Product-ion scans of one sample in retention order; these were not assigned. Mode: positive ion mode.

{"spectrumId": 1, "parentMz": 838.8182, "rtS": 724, "mz_array": [122.099, 135.090, 158.964, 209.766, 226.952, 254.065, 265.962, 294.942, 315.101, 362.924, 383.238, 430.912, 495.584, 566.887, 567.888, 634.876, 634.922, 702.859, 703.863, 770.850, 821.055, 835.585], "intensity_array": [9, 9, 21, 9, 100, 9, 27, 12, 9, 22, 9, 37, 9, 31, 9, 37, 9, 45, 18, 23, 10, 10]}

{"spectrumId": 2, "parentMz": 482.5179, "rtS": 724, "mz_array": [123.113, 156.143, 183.991, 254.282, 255.300, 270.314, 287.148, 317.100, 324.130, 366.405, 371.167, 374.160, 395.193, 413.173, 441.293, 442.300, 464.510, 465.532, 471.671, 479.544, 480.510, 480.556], "intensity_array": [33, 40, 35, 48, 32, 32, 40, 31, 33, 35, 36, 32, 33, 36, 62, 100, 31, 56, 31, 30, 39, 76]}

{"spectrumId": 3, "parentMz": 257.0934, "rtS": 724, "mz_array": [190.895, 197.104, 222.255, 225.140, 255.118, 255.188], "intensity_array": [56, 56, 70, 56, 58, 100]}

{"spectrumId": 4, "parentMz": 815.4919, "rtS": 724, "mz_array": [131.172, 136.109, 150.126, 151.132, 158.960, 161.136, 191.107, 216.928, 226.951, 265.957, 276.200, 294.933, 362.933, 430.917, 457.273, 485.301, 508.946, 519.030, 631.704, 634.875, 802.682, 811.542], "intensity_array": [22, 25, 100, 28, 18, 20, 18, 18, 55, 31, 18, 30, 28, 28, 20, 26, 19, 25, 19, 20, 21, 27]}

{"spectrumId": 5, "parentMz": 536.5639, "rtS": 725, "mz_array": [129.985, 155.078, 171.976, 224.160, 226.957, 265.959, 271.320, 284.294, 297.066, 301.128, 324.317, 354.818, 367.060, 369.968, 377.358, 454.188, 469.499, 471.809, 493.552, 494.556, 505.562, 534.832], "intensity_array": [41, 39, 37, 40, 71, 100, 37, 59, 41, 38, 37, 36, 44, 36, 37, 37, 43, 47, 51, 37, 47, 63]}

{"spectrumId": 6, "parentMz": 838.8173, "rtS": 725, "mz_array": [158.965, 226.953, 227.954, 294.937, 362.928, 363.935, 364.924, 422.886, 430.914, 469.923, 498.899, 524.620, 537.907, 563.059, 566.890, 566.966, 634.875, 702.863, 770.848, 771.477, 772.486, 805.820], "intensity_array": [19, 100, 7, 8, 20, 5, 6, 5, 7, 6, 13, 7, 7, 6, 13, 6, 17, 15, 9, 13, 9, 6]}

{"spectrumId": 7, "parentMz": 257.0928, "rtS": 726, "mz_array": [213.149, 216.782, 225.130, 243.059, 255.156], "intensity_array": [69, 100, 60, 69, 58]}

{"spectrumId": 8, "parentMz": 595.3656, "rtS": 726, "mz_array": [150.131, 158.964, 175.088, 191.036, 226.948, 252.886, 254.286, 282.314, 302.144, 351.206, 362.927, 381.420, 392.937, 456.847, 463.233, 498.898, 509.417, 525.285, 526.294, 538.941, 574.350, 593.465], "intensity_array": [42, 46, 34, 37, 100, 34, 62, 49, 34, 36, 45, 40, 32, 46, 31, 32, 31, 87, 69, 31, 34, 48]}

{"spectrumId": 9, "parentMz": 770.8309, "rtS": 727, "mz_array": [90.977, 108.079, 158.965, 226.952, 237.000, 265.965, 294.941, 362.930, 425.173, 430.913, 440.793, 498.900, 499.907, 566.897, 634.881, 698.505, 701.306, 702.859, 741.673, 754.717, 766.515, 768.528], "intensity_array": [7, 17, 21, 100, 10, 9, 12, 11, 7, 55, 8, 32, 7, 43, 15, 7, 8, 8, 7, 7, 8, 11]}

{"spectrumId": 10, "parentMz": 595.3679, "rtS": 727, "mz_array": [175.122, 184.890, 200.086, 200.785, 202.073, 218.924, 226.952, 245.070, 254.284, 268.306, 294.937, 298.301, 320.857, 321.167, 370.236, 423.226, 460.018, 525.283, 538.600, 547.265, 556.458, 592.540], "intensity_array": [24, 27, 25, 22, 24, 24, 91, 22, 53, 25, 35, 23, 25, 27, 23, 24, 28, 100, 26, 23, 23, 34]}

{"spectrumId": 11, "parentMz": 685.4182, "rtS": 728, "mz_array": [145.100, 158.966, 171.067, 172.117, 226.953, 256.144, 259.131, 265.962, 311.933, 336.931, 342.857, 379.918, 469.909, 515.436, 553.883, 597.272, 598.327, 605.942, 622.450, 683.317, 683.433, 683.634], "intensity_array": [6, 11, 10, 6, 7, 7, 7, 7, 7, 10, 8, 9, 7, 8, 7, 7, 9, 8, 7, 7, 100, 12]}

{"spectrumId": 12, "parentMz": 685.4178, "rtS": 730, "mz_array": [129.987, 158.964, 180.996, 218.923, 226.947, 228.962, 271.148, 305.171, 320.867, 326.873, 329.173, 362.938, 403.268, 417.869, 430.906, 438.238, 447.914, 522.604, 630.383, 643.542, 683.434, 683.627], "intensity_array": [9, 9, 7, 9, 14, 7, 8, 10, 7, 7, 10, 8, 7, 8, 7, 7, 7, 8, 8, 9, 100, 11]}

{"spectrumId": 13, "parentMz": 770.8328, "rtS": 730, "mz_array": [90.979, 108.084, 158.964, 200.959, 226.951, 265.961, 301.206, 304.208, 362.924, 406.195, 430.913, 494.565, 498.900, 503.053, 566.884, 567.882, 568.919, 621.425, 634.867, 702.866, 768.685, 770.840], "intensity_array": [9, 10, 38, 8, 100, 15, 9, 8, 38, 9, 44, 10, 44, 8, 21, 12, 8, 9, 19, 9, 8, 22]}

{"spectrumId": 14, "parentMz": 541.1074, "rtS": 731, "mz_array": [136.016, 146.067, 216.916, 266.975, 277.046, 283.036, 285.044, 299.055, 301.175, 359.881, 406.966, 439.188, 441.297, 459.931, 466.957, 537.612, 538.255, 538.486, 538.582, 539.280, 539.376, 539.591], "intensity_array": [40, 40, 40, 51, 60, 42, 47, 43, 40, 42, 48, 40, 43, 47, 40, 88, 80, 46, 100, 58, 42, 60]}

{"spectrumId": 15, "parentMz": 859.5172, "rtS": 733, "mz_array": [158.961, 216.924, 225.116, 226.949, 265.964, 276.945, 313.028, 320.865, 345.095, 362.933, 421.313, 430.914, 431.910, 467.538, 469.929, 508.574, 542.729, 554.911, 556.854, 574.175, 855.700, 856.772], "intensity_array": [30, 23, 28, 100, 32, 20, 22, 22, 20, 36, 23, 26, 20, 28, 20, 20, 24, 23, 20, 23, 22, 20]}

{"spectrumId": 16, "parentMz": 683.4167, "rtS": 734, "mz_array": [95.087, 150.129, 175.953, 205.043, 226.951, 229.086, 265.964, 270.986, 291.121, 391.192, 401.944, 403.245, 430.930, 439.194, 495.284, 535.325, 546.001, 609.661, 613.331, 659.050, 680.473, 681.431], "intensity_array": [32, 32, 27, 30, 100, 27, 28, 30, 27, 56, 31, 28, 34, 34, 33, 36, 29, 28, 62, 28, 28, 32]}

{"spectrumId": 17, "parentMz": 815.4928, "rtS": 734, "mz_array": [94.084, 150.126, 158.962, 205.057, 226.950, 227.955, 270.980, 294.935, 313.929, 333.957, 342.898, 379.177, 430.925, 498.939, 537.925, 585.396, 615.588, 661.526, 745.445, 767.597, 772.346, 812.750], "intensity_array": [38, 85, 98, 44, 100, 37, 69, 70, 42, 38, 41, 39, 55, 39, 40, 46, 36, 41, 39, 40, 39, 52]}

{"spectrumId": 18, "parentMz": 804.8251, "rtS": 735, "mz_array": [122.101, 158.963, 176.939, 187.060, 226.952, 227.960, 265.962, 294.936, 362.928, 430.914, 473.116, 494.570, 498.904, 537.919, 566.895, 634.873, 673.915, 737.554, 762.851, 801.500, 802.497, 803.072], "intensity_array": [9, 15, 8, 10, 100, 9, 33, 12, 20, 20, 8, 8, 10, 9, 8, 17, 11, 9, 9, 10, 16, 8]}

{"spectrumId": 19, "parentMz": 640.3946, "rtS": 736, "mz_array": [108.082, 169.082, 171.055, 226.947, 227.125, 232.131, 252.999, 268.950, 274.158, 339.998, 349.368, 361.240, 362.929, 371.161, 436.996, 509.563, 511.285, 569.308, 606.384, 637.355, 638.301, 638.673], "intensity_array": [51, 28, 38, 42, 28, 38, 32, 32, 31, 33, 32, 32, 32, 28, 32, 29, 38, 100, 41, 39, 29, 49]}

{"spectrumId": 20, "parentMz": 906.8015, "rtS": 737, "mz_array": [158.966, 163.993, 216.925, 226.952, 294.932, 320.864, 362.928, 401.945, 430.915, 431.925, 498.900, 522.617, 594.925, 625.237, 634.873, 702.871, 703.880, 770.847, 838.837, 855.534, 903.564, 904.568], "intensity_array": [14, 8, 8, 100, 11, 7, 41, 9, 10, 17, 20, 8, 8, 8, 24, 21, 12, 23, 8, 9, 24, 17]}

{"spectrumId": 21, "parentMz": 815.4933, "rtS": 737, "mz_array": [150.129, 158.961, 200.945, 226.951, 244.158, 262.944, 285.925, 362.928, 378.913, 405.062, 416.359, 430.915, 431.925, 498.907, 537.244, 540.920, 614.812, 677.090, 732.983, 749.688, 751.515, 813.546], "intensity_array": [23, 26, 13, 100, 13, 13, 19, 23, 13, 13, 13, 18, 16, 15, 17, 13, 13, 15, 15, 12, 14, 17]}

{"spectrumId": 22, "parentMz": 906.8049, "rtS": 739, "mz_array": [158.970, 226.952, 255.234, 265.963, 282.985, 292.975, 294.937, 362.926, 370.263, 430.914, 498.902, 519.256, 524.828, 566.897, 634.882, 702.863, 756.407, 770.867, 838.840, 843.528, 903.564, 904.567], "intensity_array": [8, 100, 11, 11, 9, 9, 14, 17, 8, 27, 18, 12, 15, 15, 28, 25, 10, 17, 16, 9, 28, 37]}

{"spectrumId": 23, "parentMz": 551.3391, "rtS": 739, "mz_array": [106.064, 158.961, 227.955, 244.130, 255.142, 259.128, 271.156, 303.227, 357.244, 373.241, 439.757, 464.522, 465.562, 481.264, 481.543, 482.268, 483.252, 484.298, 548.443, 548.599, 549.337, 549.447], "intensity_array": [34, 30, 44, 33, 30, 28, 29, 44, 28, 32, 33, 47, 36, 100, 31, 80, 44, 29, 34, 40, 45, 29]}

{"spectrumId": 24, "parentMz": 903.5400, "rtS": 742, "mz_array": [226.950, 283.259, 294.944, 353.900, 362.926, 420.870, 430.916, 447.907, 466.525, 494.564, 498.893, 537.236, 565.244, 566.893, 568.892, 607.250, 625.258, 634.876, 702.866, 702.977, 770.839, 872.822], "intensity_array": [100, 8, 17, 8, 29, 8, 8, 13, 7, 15, 12, 11, 11, 17, 7, 10, 13, 21, 9, 7, 20, 8]}

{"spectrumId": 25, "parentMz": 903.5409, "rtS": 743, "mz_array": [158.962, 200.953, 226.951, 265.960, 294.940, 311.303, 349.912, 355.076, 362.931, 430.915, 466.528, 466.570, 494.554, 537.245, 539.275, 565.232, 566.244, 566.882, 634.875, 702.862, 770.848, 838.836], "intensity_array": [35, 8, 100, 13, 18, 9, 9, 8, 16, 11, 11, 10, 8, 11, 10, 9, 10, 23, 34, 14, 19, 11]}

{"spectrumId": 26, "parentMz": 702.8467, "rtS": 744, "mz_array": [129.989, 158.965, 159.966, 173.077, 226.953, 226.991, 227.953, 228.971, 265.962, 294.942, 301.031, 362.927, 401.928, 403.985, 425.087, 430.914, 498.900, 566.893, 634.873, 638.466, 639.408, 699.405], "intensity_array": [8, 41, 8, 8, 100, 7, 9, 8, 10, 9, 8, 25, 7, 8, 7, 70, 25, 11, 9, 7, 7, 8]}

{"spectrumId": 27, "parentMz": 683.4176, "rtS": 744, "mz_array": [105.070, 135.007, 136.114, 158.960, 226.952, 243.944, 284.806, 325.068, 345.024, 378.263, 430.919, 434.323, 447.908, 463.940, 519.271, 522.588, 548.897, 613.342, 615.721, 616.491, 674.390, 681.417], "intensity_array": [50, 47, 41, 37, 100, 41, 36, 46, 36, 37, 57, 36, 41, 36, 37, 37, 37, 58, 41, 40, 37, 38]}

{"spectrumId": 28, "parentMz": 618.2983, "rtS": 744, "mz_array": [191.146, 271.086, 299.024, 301.026, 315.058, 316.062, 317.054, 318.062, 333.067, 334.077, 335.065, 336.074, 345.190, 521.225, 522.229, 523.220, 524.226, 577.287, 578.290, 579.285, 580.284, 616.583], "intensity_array": [8, 7, 9, 9, 88, 13, 47, 10, 100, 8, 25, 8, 6, 77, 39, 44, 7, 83, 29, 55, 18, 6]}

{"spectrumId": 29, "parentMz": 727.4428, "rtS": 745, "mz_array": [132.991, 158.964, 226.948, 252.880, 252.975, 256.960, 265.957, 294.182, 359.165, 362.924, 430.915, 461.299, 475.760, 494.555, 512.941, 566.900, 572.215, 608.974, 641.023, 643.343, 685.440, 686.446], "intensity_array": [15, 16, 30, 28, 18, 15, 18, 15, 14, 18, 16, 20, 17, 16, 16, 20, 17, 18, 15, 14, 100, 85]}

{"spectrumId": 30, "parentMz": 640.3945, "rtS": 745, "mz_array": [108.085, 130.065, 205.108, 226.950, 233.119, 265.961, 270.969, 284.282, 300.976, 311.195, 317.219, 362.930, 438.218, 505.017, 569.316, 569.512, 570.315, 573.360, 604.831, 637.551, 638.394, 638.678], "intensity_array": [58, 49, 43, 100, 47, 69, 48, 49, 73, 48, 50, 43, 44, 44, 69, 46, 73, 46, 52, 47, 77, 55]}

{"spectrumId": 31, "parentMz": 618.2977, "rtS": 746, "mz_array": [191.145, 226.951, 237.108, 297.101, 315.058, 316.061, 317.057, 318.058, 333.071, 334.073, 335.067, 336.067, 521.226, 522.229, 523.225, 524.229, 562.259, 563.256, 577.289, 578.289, 579.286, 580.289], "intensity_array": [9, 8, 8, 7, 100, 22, 43, 10, 91, 17, 35, 8, 91, 30, 43, 10, 13, 7, 97, 47, 49, 13]}

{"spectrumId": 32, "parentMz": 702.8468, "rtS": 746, "mz_array": [150.129, 158.964, 163.019, 226.953, 286.913, 339.143, 362.929, 430.916, 437.258, 437.951, 460.476, 467.537, 469.924, 498.902, 501.393, 524.533, 566.896, 567.907, 634.506, 634.875, 644.139, 699.666], "intensity_array": [12, 41, 7, 83, 7, 6, 31, 100, 7, 7, 6, 8, 8, 29, 6, 6, 23, 8, 6, 7, 8, 6]}

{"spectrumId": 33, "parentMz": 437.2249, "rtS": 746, "mz_array": [129.988, 150.127, 158.966, 184.895, 204.061, 231.106, 250.992, 268.303, 315.186, 321.857, 352.151, 369.189, 371.162, 374.261, 388.847, 434.288, 435.190, 435.221, 435.292], "intensity_array": [43, 61, 51, 85, 59, 52, 53, 53, 57, 48, 52, 47, 79, 48, 48, 44, 48, 100, 45]}

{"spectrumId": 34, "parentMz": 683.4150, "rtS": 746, "mz_array": [94.065, 136.112, 150.134, 226.954, 232.094, 243.943, 295.259, 298.324, 321.864, 375.228, 410.759, 438.953, 439.224, 447.896, 483.945, 498.903, 526.285, 613.343, 620.413, 634.872, 681.494, 681.569], "intensity_array": [46, 39, 37, 100, 39, 38, 51, 36, 39, 38, 39, 41, 40, 38, 40, 66, 46, 49, 40, 46, 47, 37]}

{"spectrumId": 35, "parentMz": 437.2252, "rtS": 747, "mz_array": [149.019, 164.922, 243.050, 245.257, 252.876, 266.311, 291.172, 300.968, 301.968, 303.020, 321.149, 374.272, 387.183, 393.309, 406.209, 434.293, 434.726, 435.045, 435.198, 435.292, 435.386], "intensity_array": [66, 57, 85, 57, 62, 67, 100, 75, 69, 75, 59, 85, 69, 82, 61, 61, 66, 69, 93, 75, 72]}

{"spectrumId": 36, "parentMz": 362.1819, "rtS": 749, "mz_array": [44.961, 90.979, 148.102, 151.120, 158.965, 159.965, 160.964, 195.122, 201.171, 226.951, 227.033, 227.952, 286.824, 292.943, 302.220, 305.148, 359.209, 359.273, 360.183, 360.224], "intensity_array": [9, 8, 8, 6, 60, 6, 5, 5, 7, 100, 5, 13, 6, 7, 6, 6, 7, 5, 6, 5]}

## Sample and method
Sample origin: Cyanobacteria
MS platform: maXis
Preparation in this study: Cyanobacterial extracts fractionated in 96-well plates, analyzed by LC-ESI-qToF MS/MS on a maXis instrument.
Run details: method: LC-ESI-qToF MS/MS, maXis
Title: Cyanobacteria
